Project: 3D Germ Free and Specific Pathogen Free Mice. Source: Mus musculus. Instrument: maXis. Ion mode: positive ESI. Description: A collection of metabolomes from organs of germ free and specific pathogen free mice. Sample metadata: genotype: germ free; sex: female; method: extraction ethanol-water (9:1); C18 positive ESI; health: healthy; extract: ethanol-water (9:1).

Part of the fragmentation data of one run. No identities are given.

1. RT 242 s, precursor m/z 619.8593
- 229.1541 [999]
- 230.1575 [170]
- 512.2863 [155]
- 116.0677 [135]
- 270.1849 [130]
- 443.2287 [130]
- 511.3179 [128]
- 231.1070 [126]
- 570.2410 [113]
- 460.2574 [112]
- 328.2284 [110]
- 376.1759 [109]
- 186.1271 [106]
- 276.1825 [106]
- 496.7841 [102]
- 614.3741 [102]
- 362.1917 [101]
- 617.2794 [101]

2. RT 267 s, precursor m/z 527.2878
- 480.2788 [999]
- 462.2626 [874]
- 520.2689 [584]
- 126.0216 [543]
- 148.0025 [370]
- 337.2521 [349]
- 355.2585 [321]
- 478.2626 [320]
- 502.2594 [307]
- 208.0648 [222]
- 503.2616 [219]
- 460.2509 [214]
- 120.0762 [196]
- 462.3299 [190]
- 353.2445 [186]
- 498.2839 [183]
- 484.2476 [182]
- 479.2637 [172]

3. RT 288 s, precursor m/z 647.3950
- 462.2673 [999]
- 554.2439 [617]
- 463.2739 [502]
- 319.2390 [378]
- 337.2543 [335]
- 480.2824 [194]
- 185.1288 [176]
- 498.2962 [158]
- 197.1607 [156]
- 86.0939 [154]
- 261.1917 [154]
- 342.1000 [149]
- 357.1790 [149]
- 444.2673 [149]
- 266.1723 [145]
- 614.3242 [145]
- 145.1323 [142]
- 358.2279 [142]

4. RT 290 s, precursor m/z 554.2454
- 554.2470 [999]
- 536.2356 [134]
- 502.2687 [89]
- 136.0726 [88]
- 396.2511 [81]
- 518.2191 [64]
- 484.2508 [58]
- 126.0546 [53]
- 499.3436 [53]
- 246.9570 [50]
- 227.0992 [48]
- 88.0196 [45]
- 188.1693 [45]
- 63.0922 [44]
- 120.0788 [44]
- 140.0689 [44]
- 502.2084 [44]
- 255.1998 [43]

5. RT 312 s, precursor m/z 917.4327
- 234.1091 [999]
- 375.1660 [735]
- 356.1916 [676]
- 464.0924 [656]
- 678.4020 [656]
- 215.1433 [627]
- 600.2067 [617]
- 771.3829 [598]
- 913.5496 [598]
- 263.1357 [588]
- 878.4095 [568]
- 134.0813 [558]
- 317.1587 [539]
- 496.7215 [539]
- 674.3179 [529]
- 879.4644 [529]
- 233.8679 [519]
- 690.9007 [519]

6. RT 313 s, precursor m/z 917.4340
- 303.1262 [999]
- 522.2874 [999]
- 693.2857 [959]
- 216.1008 [851]
- 633.5498 [851]
- 614.2457 [837]
- 915.7324 [823]
- 523.2865 [797]
- 453.1903 [783]
- 590.7722 [770]
- 230.1122 [756]
- 765.0967 [742]
- 335.1829 [729]
- 120.0810 [716]
- 770.2353 [716]
- 379.3051 [702]
- 856.2171 [702]
- 104.0506 [688]

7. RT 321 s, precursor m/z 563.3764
- 563.3737 [999]
- 430.2437 [207]
- 396.0998 [174]
- 455.1140 [145]
- 399.3863 [143]
- 93.0447 [138]
- 148.0036 [138]
- 352.1816 [136]
- 507.3313 [136]
- 231.7966 [134]
- 300.9352 [132]
- 113.0699 [129]
- 150.8954 [129]
- 316.2040 [129]
- 447.0502 [127]
- 504.2734 [127]
- 414.3052 [123]
- 511.2656 [123]

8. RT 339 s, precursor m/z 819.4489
- 819.4495 [999]
- 701.4124 [135]
- 361.0746 [121]
- 405.2395 [118]
- 441.2899 [110]
- 110.0675 [109]
- 159.1013 [109]
- 173.1017 [106]
- 112.0408 [104]
- 538.3546 [104]
- 580.2725 [102]
- 517.2748 [98]
- 572.2653 [98]
- 87.0971 [96]
- 135.0038 [96]
- 205.1906 [96]
- 227.1788 [96]
- 694.9467 [96]

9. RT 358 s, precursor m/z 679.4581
- 679.4587 [999]
- 348.9583 [139]
- 610.2520 [126]
- 534.9235 [117]
- 175.1270 [113]
- 191.0323 [111]
- 464.2727 [111]
- 484.2325 [111]
- 641.3644 [111]
- 481.2059 [109]
- 572.1079 [109]
- 199.0298 [105]
- 97.0248 [104]
- 251.1544 [104]
- 213.1682 [102]
- 465.2198 [102]
- 200.1391 [100]
- 129.0993 [98]

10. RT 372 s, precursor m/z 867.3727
- 453.1666 [999]
- 454.1700 [342]
- 455.1605 [120]
- 437.1965 [76]
- 456.1582 [68]
- 438.2029 [47]
- 454.2299 [44]
- 151.0029 [40]
- 442.2468 [40]
- 787.9861 [40]
- 272.1540 [40]
- 431.2135 [38]
- 688.3963 [36]
- 84.0429 [33]
- 454.3207 [33]
- 788.9294 [33]
- 835.2743 [33]
- 292.2843 [33]

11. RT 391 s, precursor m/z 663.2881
- 337.2746 [999]
- 338.2816 [282]
- 146.9836 [208]
- 325.9813 [168]
- 232.1234 [156]
- 339.3154 [156]
- 129.1194 [145]
- 229.0433 [143]
- 473.2721 [141]
- 147.9817 [139]
- 179.1400 [137]
- 336.0388 [135]
- 408.2420 [131]
- 104.1025 [129]
- 291.0178 [129]
- 331.6730 [125]
- 335.2158 [123]
- 365.1008 [120]

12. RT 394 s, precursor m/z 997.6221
- 520.3379 [999]
- 521.3431 [369]
- 522.3440 [123]
- 104.1072 [107]
- 542.3206 [68]
- 184.0731 [67]
- 502.3325 [55]
- 524.2748 [32]
- 132.1022 [30]
- 451.4315 [28]
- 520.2351 [28]
- 253.9627 [27]
- 519.9767 [27]
- 836.0601 [27]
- 521.1468 [26]
- 599.3014 [26]
- 478.2894 [26]
- 578.4487 [26]

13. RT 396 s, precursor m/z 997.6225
- 520.3391 [999]
- 521.3448 [196]
- 522.3482 [110]
- 542.3178 [107]
- 104.1062 [75]
- 483.2483 [63]
- 521.4175 [62]
- 86.0980 [61]
- 518.3730 [58]
- 520.4189 [57]
- 399.0520 [52]
- 590.3949 [51]
- 502.3323 [47]
- 263.1357 [45]
- 524.3325 [43]
- 524.0685 [43]
- 171.8379 [42]
- 547.2595 [42]

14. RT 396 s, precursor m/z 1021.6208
- 520.3382 [999]
- 542.3213 [578]
- 104.1059 [300]
- 521.3417 [243]
- 543.3253 [202]
- 544.3334 [124]
- 502.3214 [108]
- 545.3420 [103]
- 520.4324 [100]
- 124.9965 [99]
- 522.3444 [91]
- 184.0714 [87]
- 338.9087 [83]
- 503.7504 [81]
- 137.0810 [80]
- 568.3477 [77]
- 384.2219 [76]
- 542.3829 [76]

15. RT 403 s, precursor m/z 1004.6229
- 496.3411 [999]
- 184.0736 [401]
- 497.3427 [279]
- 185.0769 [107]
- 498.2878 [99]
- 498.3403 [79]
- 518.3219 [62]
- 478.3248 [45]
- 499.3478 [32]
- 499.2772 [31]
- 497.4024 [27]
- 477.3898 [26]
- 480.2685 [24]
- 313.2777 [24]
- 496.4348 [24]
- 155.0009 [24]
- 641.3198 [23]
- 508.3334 [23]

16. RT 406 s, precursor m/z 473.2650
- 433.2299 [999]
- 313.2731 [353]
- 195.0036 [335]
- 415.2283 [265]
- 449.2003 [201]
- 467.2039 [169]
- 192.9562 [140]
- 290.9297 [139]
- 434.2333 [130]
- 364.9807 [117]
- 335.2575 [107]
- 353.2659 [107]
- 431.1859 [103]
- 131.0849 [100]
- 163.0134 [94]
- 176.9914 [94]
- 85.0626 [91]
- 228.9794 [91]

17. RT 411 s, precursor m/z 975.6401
- 496.3390 [999]
- 497.3411 [417]
- 518.3195 [239]
- 498.3432 [165]
- 519.3234 [125]
- 184.0728 [80]
- 520.3226 [74]
- 522.3791 [72]
- 425.2323 [59]
- 104.1026 [58]
- 435.2184 [55]
- 414.4187 [51]
- 725.4426 [50]
- 387.1819 [45]
- 478.3314 [45]
- 317.1061 [44]
- 386.1656 [41]
- 455.2626 [41]

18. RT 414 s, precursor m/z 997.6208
- 518.3189 [999]
- 519.3220 [277]
- 496.3416 [268]
- 522.3560 [233]
- 184.0711 [184]
- 104.1060 [148]
- 497.3502 [106]
- 523.3491 [103]
- 502.2864 [90]
- 480.3111 [87]
- 478.3275 [85]
- 522.4392 [82]
- 459.2503 [72]
- 518.4084 [72]
- 423.3317 [66]
- 498.3482 [66]
- 520.3379 [66]
- 524.2721 [65]

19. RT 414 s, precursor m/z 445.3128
- 445.3087 [999]
- 165.0868 [212]
- 115.0911 [198]
- 313.2132 [156]
- 136.0195 [147]
- 161.1334 [140]
- 349.2700 [131]
- 166.0941 [126]
- 247.2724 [117]
- 169.0171 [114]
- 408.3340 [112]
- 315.1581 [110]
- 288.2333 [107]
- 258.1838 [105]
- 212.1535 [103]
- 264.0007 [100]
- 292.1682 [100]
- 81.0681 [98]

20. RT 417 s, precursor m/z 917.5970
- 480.3063 [999]
- 438.2987 [464]
- 462.3003 [353]
- 545.3405 [320]
- 439.2978 [295]
- 339.2872 [231]
- 481.3155 [219]
- 544.3317 [217]
- 216.0637 [149]
- 522.3638 [149]
- 463.3018 [142]
- 700.8221 [138]
- 336.1479 [134]
- 462.3599 [112]
- 141.0638 [109]
- 519.3740 [109]
- 518.2466 [105]
- 179.0973 [103]

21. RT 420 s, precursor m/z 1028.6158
- 544.3357 [999]
- 545.3409 [319]
- 522.3580 [155]
- 104.1062 [106]
- 546.3469 [93]
- 485.2631 [86]
- 184.0715 [70]
- 523.3571 [60]
- 486.2911 [52]
- 510.3613 [51]
- 522.4183 [43]
- 187.8342 [41]
- 86.0945 [39]
- 558.3419 [39]
- 625.4786 [39]
- 1014.5219 [38]
- 503.2965 [36]
- 548.2236 [35]

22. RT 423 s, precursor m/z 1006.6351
- 522.3567 [999]
- 544.3361 [431]
- 104.1063 [311]
- 523.3586 [261]
- 175.1818 [185]
- 496.3387 [181]
- 341.2258 [155]
- 522.1748 [148]
- 497.3390 [144]
- 168.8235 [133]
- 426.1998 [131]
- 521.3649 [131]
- 510.3560 [128]
- 184.0693 [124]
- 947.1575 [124]
- 582.7935 [122]
- 483.7033 [120]
- 525.3693 [115]

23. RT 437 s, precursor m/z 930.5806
- 341.3039 [999]
- 482.3211 [273]
- 342.3104 [156]
- 483.3307 [85]
- 216.0625 [61]
- 343.3116 [53]
- 484.3358 [44]
- 337.2750 [41]
- 198.0501 [39]
- 338.2734 [37]
- 464.3156 [36]
- 465.3181 [32]
- 487.2166 [30]
- 216.0978 [26]
- 297.9731 [25]
- 331.1951 [25]
- 655.2308 [23]
- 480.3015 [23]

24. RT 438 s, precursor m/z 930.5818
- 341.3043 [999]
- 482.3256 [429]
- 342.3073 [262]
- 483.3242 [118]
- 343.3116 [66]
- 310.3068 [48]
- 338.2734 [47]
- 337.2751 [39]
- 198.0492 [38]
- 314.8616 [36]
- 267.2710 [34]
- 309.0685 [32]
- 341.7102 [32]
- 493.2318 [32]
- 120.0787 [31]
- 172.0359 [31]
- 323.6664 [30]
- 215.1402 [30]

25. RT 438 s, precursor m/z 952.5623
- 504.3037 [999]
- 505.3087 [349]
- 471.2482 [320]
- 461.2606 [136]
- 164.0063 [116]
- 506.3098 [112]
- 462.2884 [89]
- 503.7101 [89]
- 175.0527 [88]
- 623.3088 [88]
- 242.1446 [87]
- 475.9781 [87]
- 274.8293 [84]
- 335.1753 [84]
- 353.1777 [84]
- 477.2322 [84]
- 461.3214 [83]
- 284.2009 [81]

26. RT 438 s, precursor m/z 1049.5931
- 341.3031 [999]
- 342.3085 [500]
- 583.3228 [484]
- 337.2747 [245]
- 601.3287 [194]
- 584.3189 [189]
- 335.0705 [169]
- 565.3149 [155]
- 421.2899 [143]
- 283.0794 [138]
- 505.2997 [129]
- 467.9629 [117]
- 147.9815 [114]
- 188.1090 [114]
- 430.4944 [114]
- 245.2291 [108]
- 250.9273 [103]
- 504.3058 [101]

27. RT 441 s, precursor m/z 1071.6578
- 546.3528 [999]
- 548.2949 [980]
- 547.3516 [370]
- 524.3689 [360]
- 549.2952 [198]
- 184.0723 [190]
- 548.3690 [127]
- 624.3101 [101]
- 487.2801 [99]
- 623.3162 [99]
- 527.3094 [75]
- 457.1854 [73]
- 544.3341 [70]
- 570.2786 [69]
- 623.3987 [68]
- 461.2748 [66]
- 474.7563 [66]
- 471.2412 [64]

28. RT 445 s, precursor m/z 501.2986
- 461.2645 [999]
- 443.2560 [157]
- 341.3050 [116]
- 462.2648 [89]
- 477.2249 [63]
- 145.9995 [55]
- 381.2987 [53]
- 328.2875 [52]
- 461.0915 [52]
- 194.9970 [48]
- 194.8954 [43]
- 87.0432 [40]
- 480.2776 [39]
- 461.3951 [38]
- 429.1144 [37]
- 342.3187 [36]
- 286.2963 [35]
- 237.0159 [35]

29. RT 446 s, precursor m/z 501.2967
- 461.2637 [999]
- 341.3066 [258]
- 443.2532 [182]
- 462.2664 [165]
- 176.9956 [122]
- 164.0023 [68]
- 120.9690 [65]
- 195.0002 [62]
- 363.2943 [61]
- 444.2715 [59]
- 342.3058 [47]
- 343.3066 [44]
- 382.2991 [42]
- 298.1374 [40]
- 487.2106 [40]
- 501.2946 [40]
- 145.9984 [39]
- 254.2950 [38]

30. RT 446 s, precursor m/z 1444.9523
- 482.3229 [999]
- 483.3260 [306]
- 525.3676 [231]
- 546.3465 [214]
- 964.6373 [202]
- 963.6425 [166]
- 484.3392 [156]
- 115.1122 [106]
- 464.3047 [101]
- 342.3055 [96]
- 1071.7108 [88]
- 486.2633 [86]
- 341.3022 [85]
- 448.1972 [85]
- 1069.7455 [83]
- 338.1330 [81]
- 188.9359 [75]
- 508.3469 [75]

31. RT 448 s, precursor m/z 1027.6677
- 546.3505 [999]
- 547.3526 [327]
- 524.3677 [129]
- 104.1064 [99]
- 487.2768 [91]
- 548.3567 [81]
- 525.3752 [74]
- 184.0709 [62]
- 547.4384 [60]
- 546.2987 [50]
- 216.0884 [44]
- 504.3159 [36]
- 546.1426 [36]
- 231.0910 [36]
- 442.5206 [36]
- 450.5310 [36]
- 388.1429 [35]
- 507.3764 [35]

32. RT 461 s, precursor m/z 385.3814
- 324.3243 [999]
- 325.3302 [538]
- 324.2643 [128]
- 135.0799 [126]
- 341.2110 [124]
- 324.3820 [121]
- 368.0312 [115]
- 278.1481 [113]
- 101.9195 [107]
- 135.0129 [107]
- 257.1118 [107]
- 95.0805 [105]
- 227.1860 [98]
- 213.1420 [94]
- 143.0778 [92]
- 183.1127 [82]
- 101.0683 [80]
- 275.2383 [78]

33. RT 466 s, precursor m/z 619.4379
- 619.4408 [999]
- 184.0661 [132]
- 321.2385 [129]
- 153.0936 [127]
- 307.6655 [123]
- 617.1679 [121]
- 537.3962 [117]
- 488.2719 [106]
- 617.5164 [106]
- 176.0643 [104]
- 548.3440 [104]
- 189.1549 [102]
- 228.9422 [102]
- 307.2089 [102]
- 577.9327 [102]
- 522.1912 [100]
- 518.3237 [98]
- 546.7857 [98]

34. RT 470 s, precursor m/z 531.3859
- 531.3849 [999]
- 195.0079 [154]
- 266.9511 [136]
- 154.9412 [128]
- 275.1952 [128]
- 354.3518 [124]
- 117.0872 [114]
- 341.3058 [112]
- 526.6929 [112]
- 369.3401 [110]
- 478.3316 [108]
- 242.9898 [106]
- 393.3897 [104]
- 89.0107 [102]
- 267.1558 [100]
- 413.2612 [100]
- 184.0768 [96]
- 506.6859 [96]

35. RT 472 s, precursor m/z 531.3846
- 531.3824 [999]
- 192.1188 [102]
- 257.0604 [96]
- 469.2579 [96]
- 322.6693 [94]
- 471.2926 [94]
- 388.9979 [92]
- 456.1822 [92]
- 132.0335 [91]
- 143.0213 [87]
- 282.0701 [87]
- 461.2699 [87]
- 479.2752 [84]
- 516.1167 [84]
- 180.0240 [82]
- 210.9707 [82]
- 223.2330 [82]
- 315.1860 [82]

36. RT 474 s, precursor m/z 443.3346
- 443.3325 [999]
- 155.0103 [213]
- 441.3138 [135]
- 184.0451 [120]
- 249.1743 [120]
- 149.1354 [114]
- 400.2338 [114]
- 342.9658 [112]
- 314.2733 [110]
- 235.1168 [104]
- 291.1440 [101]
- 100.9887 [93]
- 197.0917 [91]
- 136.0709 [85]
- 261.1284 [84]
- 299.3173 [84]
- 199.1229 [82]
- 169.0177 [80]

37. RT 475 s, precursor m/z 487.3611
- 487.3596 [999]
- 367.1943 [180]
- 80.9485 [133]
- 420.3854 [124]
- 65.9520 [105]
- 447.2025 [105]
- 130.0498 [102]
- 144.0882 [102]
- 163.1108 [102]
- 209.0473 [102]
- 395.2466 [97]
- 101.8495 [92]
- 149.0262 [92]
- 227.0040 [92]
- 427.2795 [92]
- 238.1073 [88]
- 313.2740 [86]
- 368.1964 [83]

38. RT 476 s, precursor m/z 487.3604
- 487.3620 [999]
- 245.1083 [128]
- 190.1187 [123]
- 149.0211 [121]
- 357.3374 [116]
- 242.2968 [114]
- 237.2304 [103]
- 315.0705 [103]
- 186.9689 [100]
- 231.1525 [94]
- 367.1962 [87]
- 347.1452 [85]
- 368.1957 [85]
- 475.2032 [84]
- 485.3754 [84]
- 54.9628 [80]
- 206.9713 [78]
- 209.0815 [77]

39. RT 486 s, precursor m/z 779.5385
- 401.2637 [999]
- 427.2809 [320]
- 184.0743 [254]
- 402.2632 [232]
- 377.2618 [202]
- 653.4272 [166]
- 403.2722 [164]
- 398.2785 [156]
- 132.1320 [153]
- 120.0875 [151]
- 428.2972 [145]
- 337.2241 [134]
- 355.1820 [129]
- 414.7704 [129]
- 509.2671 [129]
- 146.9784 [127]
- 263.2392 [127]
- 372.7753 [127]

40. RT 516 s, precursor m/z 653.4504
- 349.2101 [999]
- 350.2142 [236]
- 123.0882 [118]
- 325.2083 [113]
- 353.3124 [89]
- 133.0681 [87]
- 226.7546 [82]
- 327.2240 [82]
- 350.2626 [79]
- 344.1989 [77]
- 339.1467 [76]
- 513.2085 [74]
- 625.2859 [73]
- 115.0740 [72]
- 313.2729 [72]
- 148.1170 [68]
- 349.1511 [67]
- 372.2417 [67]

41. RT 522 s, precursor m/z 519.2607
- 519.2593 [999]
- 184.0663 [140]
- 293.1412 [136]
- 143.0209 [120]
- 104.1071 [115]
- 365.2758 [113]
- 130.0473 [109]
- 85.1087 [108]
- 124.0850 [108]
- 437.1530 [108]
- 482.3013 [108]
- 212.0785 [102]
- 300.1633 [100]
- 191.0297 [99]
- 213.0552 [99]
- 491.3275 [99]
- 341.9829 [95]
- 460.2427 [93]

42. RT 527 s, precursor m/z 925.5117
- 337.2738 [999]
- 922.0069 [582]
- 338.2742 [556]
- 923.0051 [251]
- 473.2588 [225]
- 197.1243 [185]
- 683.0120 [163]
- 474.2750 [160]
- 83.0850 [158]
- 133.0909 [153]
- 573.5247 [146]
- 169.0273 [144]
- 221.1559 [144]
- 839.2982 [139]
- 264.0553 [127]
- 869.0778 [127]
- 211.0342 [125]
- 475.2848 [125]

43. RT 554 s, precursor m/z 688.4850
- 184.0728 [999]
- 686.4327 [362]
- 685.4254 [272]
- 175.1314 [235]
- 233.1759 [215]
- 327.2292 [207]
- 389.2579 [156]
- 117.0918 [149]
- 176.1355 [141]
- 366.1499 [141]
- 354.2699 [133]
- 303.7416 [131]
- 249.1360 [121]
- 367.2636 [121]
- 613.2462 [117]
- 651.5688 [115]
- 671.5648 [111]
- 625.9875 [110]

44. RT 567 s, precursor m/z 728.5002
- 685.4291 [999]
- 184.0715 [734]
- 686.4355 [400]
- 186.1229 [370]
- 685.5143 [272]
- 725.5632 [237]
- 117.0895 [218]
- 681.4302 [195]
- 728.5003 [190]
- 703.4302 [179]
- 687.4460 [177]
- 175.1292 [172]
- 184.1092 [163]
- 341.1013 [158]
- 215.1560 [153]
- 432.3120 [149]
- 157.1044 [139]
- 725.8549 [139]

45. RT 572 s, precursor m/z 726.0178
- 685.4341 [999]
- 686.4397 [468]
- 687.4358 [184]
- 87.0487 [137]
- 204.0841 [118]
- 674.6897 [115]
- 529.1779 [114]
- 117.0920 [112]
- 186.1269 [106]
- 291.2198 [101]
- 583.5564 [101]
- 313.2660 [97]
- 175.1319 [94]
- 584.0175 [94]
- 233.1717 [92]
- 284.8114 [90]
- 364.2631 [90]
- 609.0932 [90]

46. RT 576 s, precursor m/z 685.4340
- 685.4348 [999]
- 184.0721 [46]
- 76.0127 [38]
- 133.0820 [35]
- 325.9490 [35]
- 683.4247 [34]
- 135.0130 [31]
- 312.3084 [28]
- 576.4000 [28]
- 446.7895 [27]
- 227.1292 [27]
- 619.4200 [27]
- 412.4258 [26]
- 497.2715 [26]
- 133.1072 [26]
- 568.9506 [26]
- 579.1761 [25]
- 609.4077 [24]

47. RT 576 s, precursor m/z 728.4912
- 685.4337 [999]
- 686.4366 [752]
- 184.0748 [236]
- 687.4379 [228]
- 117.0907 [114]
- 726.5435 [90]
- 685.5178 [88]
- 598.4457 [80]
- 175.1292 [79]
- 302.2020 [77]
- 367.8065 [72]
- 186.1243 [71]
- 687.5146 [70]
- 215.1552 [68]
- 179.0602 [66]
- 349.2555 [66]
- 664.4678 [66]
- 726.4758 [65]

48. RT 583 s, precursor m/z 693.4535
- 693.4550 [999]
- 505.3593 [268]
- 506.3562 [224]
- 691.4527 [220]
- 691.4933 [197]
- 691.5360 [168]
- 665.4906 [161]
- 551.3253 [149]
- 368.9744 [145]
- 552.3134 [136]
- 184.0727 [128]
- 228.1312 [128]
- 395.2579 [124]
- 649.2478 [124]
- 287.0439 [119]
- 437.2235 [119]
- 427.2764 [115]
- 607.3785 [115]

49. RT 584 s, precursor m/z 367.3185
- 324.3241 [999]
- 183.1846 [390]
- 259.0405 [280]
- 182.1562 [265]
- 137.1415 [261]
- 202.0332 [238]
- 367.3145 [227]
- 119.0918 [204]
- 209.1213 [201]
- 365.2601 [201]
- 233.1055 [193]
- 184.1847 [189]
- 150.1343 [182]
- 353.2900 [178]
- 81.0681 [174]
- 276.7937 [170]
- 325.3568 [163]
- 332.2812 [163]

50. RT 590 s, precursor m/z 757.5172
- 184.0737 [999]
- 186.1229 [195]
- 757.5197 [166]
- 117.0905 [133]
- 185.0763 [130]
- 664.4484 [105]
- 244.1642 [97]
- 273.1841 [93]
- 200.1167 [92]
- 227.1382 [87]
- 175.1266 [85]
- 118.0940 [82]
- 215.1385 [81]
- 46.9650 [76]
- 561.3613 [76]
- 132.1069 [73]
- 250.8585 [73]
- 755.5362 [73]

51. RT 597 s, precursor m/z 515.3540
- 515.3555 [999]
- 513.3853 [230]
- 140.9553 [173]
- 165.0863 [152]
- 310.8117 [150]
- 101.0584 [148]
- 265.1067 [139]
- 505.3182 [137]
- 497.2670 [132]
- 355.0261 [130]
- 415.2928 [127]
- 207.0597 [123]
- 436.8036 [123]
- 470.3230 [123]
- 236.0742 [118]
- 162.9047 [116]
- 283.2671 [114]
- 338.3347 [109]

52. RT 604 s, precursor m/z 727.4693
- 685.4337 [999]
- 686.4361 [599]
- 687.4429 [154]
- 685.5220 [41]
- 664.4611 [35]
- 231.1826 [33]
- 686.1515 [31]
- 688.4340 [31]
- 703.4364 [30]
- 698.4832 [29]
- 662.8928 [27]
- 117.0872 [26]
- 146.0849 [26]
- 479.4201 [26]
- 571.4049 [26]
- 131.8695 [25]
- 293.3625 [25]
- 184.0753 [25]

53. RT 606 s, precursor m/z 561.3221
- 561.3254 [999]
- 559.3751 [710]
- 559.5156 [298]
- 559.4506 [161]
- 130.0926 [159]
- 324.8983 [139]
- 516.3164 [139]
- 226.9495 [137]
- 497.2361 [137]
- 173.1016 [123]
- 247.1539 [119]
- 409.3111 [119]
- 518.8671 [119]
- 192.1385 [116]
- 273.1778 [114]
- 161.0201 [110]
- 558.4166 [107]
- 447.2140 [105]

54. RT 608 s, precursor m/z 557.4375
- 557.4349 [999]
- 293.2328 [155]
- 272.2552 [153]
- 133.0842 [123]
- 226.0249 [121]
- 184.0418 [115]
- 457.0578 [115]
- 80.9500 [113]
- 123.1169 [113]
- 227.1949 [109]
- 255.1171 [109]
- 184.8896 [107]
- 285.8187 [107]
- 270.2352 [99]
- 512.4569 [99]
- 90.9720 [95]
- 265.2878 [95]
- 164.0738 [93]

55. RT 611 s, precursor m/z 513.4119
- 513.4127 [999]
- 277.7608 [119]
- 256.2682 [114]
- 393.7180 [108]
- 469.3000 [106]
- 189.0458 [102]
- 202.8708 [99]
- 471.2336 [99]
- 172.0442 [98]
- 108.0849 [92]
- 393.8758 [92]
- 507.3361 [85]
- 511.2524 [85]
- 287.1482 [83]
- 73.0967 [82]
- 400.0741 [82]
- 147.0548 [79]
- 246.8667 [79]

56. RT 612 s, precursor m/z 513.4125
- 513.4131 [999]
- 256.2634 [187]
- 336.8008 [180]
- 209.1335 [165]
- 111.1213 [140]
- 469.3159 [134]
- 511.2743 [129]
- 166.1049 [115]
- 381.8074 [115]
- 379.8018 [114]
- 475.2646 [112]
- 334.8095 [108]
- 254.2487 [104]
- 261.1541 [102]
- 341.2119 [102]
- 409.7787 [102]
- 495.4259 [98]
- 295.0713 [97]

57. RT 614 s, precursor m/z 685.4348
- 685.4345 [999]
- 85.1032 [101]
- 203.1371 [84]
- 176.0645 [75]
- 415.7472 [72]
- 188.9092 [70]
- 303.8356 [70]
- 99.0799 [67]
- 145.1207 [67]
- 262.2664 [67]
- 586.9190 [67]
- 113.0595 [65]
- 503.9747 [65]
- 390.3332 [63]
- 429.2797 [63]
- 118.0984 [62]
- 329.1837 [62]
- 394.8311 [61]

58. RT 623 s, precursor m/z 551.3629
- 185.0842 [999]
- 118.0939 [986]
- 355.0857 [909]
- 133.0842 [884]
- 258.1806 [884]
- 301.0210 [871]
- 427.2014 [871]
- 302.8275 [858]
- 174.0679 [820]
- 233.9500 [807]
- 469.0087 [807]
- 403.3563 [794]
- 178.9935 [768]
- 216.9226 [768]
- 383.0189 [768]
- 154.0740 [755]
- 190.9003 [730]
- 548.3762 [717]

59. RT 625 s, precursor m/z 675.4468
- 673.5159 [999]
- 215.1431 [831]
- 288.1661 [819]
- 185.1114 [808]
- 635.0270 [786]
- 675.4459 [763]
- 206.1389 [741]
- 423.8804 [685]
- 162.0534 [674]
- 181.9418 [662]
- 442.8737 [662]
- 189.0101 [640]
- 341.1414 [640]
- 371.2264 [629]
- 458.6982 [629]
- 672.5338 [618]
- 342.7788 [606]
- 508.3884 [595]

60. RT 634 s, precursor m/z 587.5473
- 587.5474 [999]
- 585.3901 [218]
- 313.0372 [164]
- 281.1297 [132]
- 282.3075 [111]
- 182.1079 [109]
- 277.2039 [107]
- 134.0191 [105]
- 584.4642 [105]
- 173.1093 [103]
- 284.9690 [103]
- 125.9607 [102]
- 226.9792 [102]
- 285.1435 [102]
- 443.1493 [102]
- 282.2741 [100]
- 518.3143 [100]
- 190.9031 [96]
